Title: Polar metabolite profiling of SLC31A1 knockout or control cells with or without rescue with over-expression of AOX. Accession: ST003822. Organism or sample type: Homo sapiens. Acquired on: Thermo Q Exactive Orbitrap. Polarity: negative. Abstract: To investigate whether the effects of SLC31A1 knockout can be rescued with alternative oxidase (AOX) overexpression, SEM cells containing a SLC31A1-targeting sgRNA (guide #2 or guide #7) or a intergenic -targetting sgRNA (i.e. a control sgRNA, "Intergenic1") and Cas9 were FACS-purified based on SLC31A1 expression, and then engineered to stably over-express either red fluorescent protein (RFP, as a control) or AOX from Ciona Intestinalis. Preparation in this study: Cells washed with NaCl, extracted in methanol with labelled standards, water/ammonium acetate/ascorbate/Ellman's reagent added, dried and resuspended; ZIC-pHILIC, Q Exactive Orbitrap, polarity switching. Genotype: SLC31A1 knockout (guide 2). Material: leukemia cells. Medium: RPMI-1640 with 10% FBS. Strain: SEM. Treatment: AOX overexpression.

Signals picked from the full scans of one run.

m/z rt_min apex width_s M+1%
930.695 17.99 4.2e6 20 -
94.981 17.99 4.1e6 15 -
738.760 17.99 3.1e6 18 -
771.749 17.99 2.5e6 18 14
791.744 17.99 1.9e6 18 15
294.904 18.01 4.2e7 27 4
347.886 18.01 1.8e7 20 6
367.883 18.01 1.7e7 21 -
506.832 18.01 1.4e7 23 -
612.800 18.01 1.4e7 20 -
685.780 18.01 3.1e6 18 11
314.900 18.01 2.1e6 22 6
80.012 18.02 3.0e6 18 -
348.388 18.02 1.7e6 19 58
144.976 18.02 1.7e6 32 -
122.968 18.07 3.4e7 29 -
310.878 18.36 4.9e6 15 4
350.871 18.36 3.5e6 15 3
416.842 18.36 3.0e6 13 5
244.906 18.39 7.2e6 20 3
204.913 18.41 8.5e6 26 -
178.934 18.41 5.0e6 26 1
138.942 18.44 4.0e6 29 1
182.932 18.44 2.5e6 29 -
326.852 18.46 2.5e6 22 4
95.986 18.49 1.7e6 12 -
220.887 18.54 4.9e6 21 2
260.880 18.54 3.3e6 21 -
116.960 18.59 3.7e6 27 1
94.981 18.77 3.0e6 23 -
94.981 19.39 2.8e6 9 -
94.981 19.70 2.6e6 5 -
94.981 19.78 2.6e6 5 -
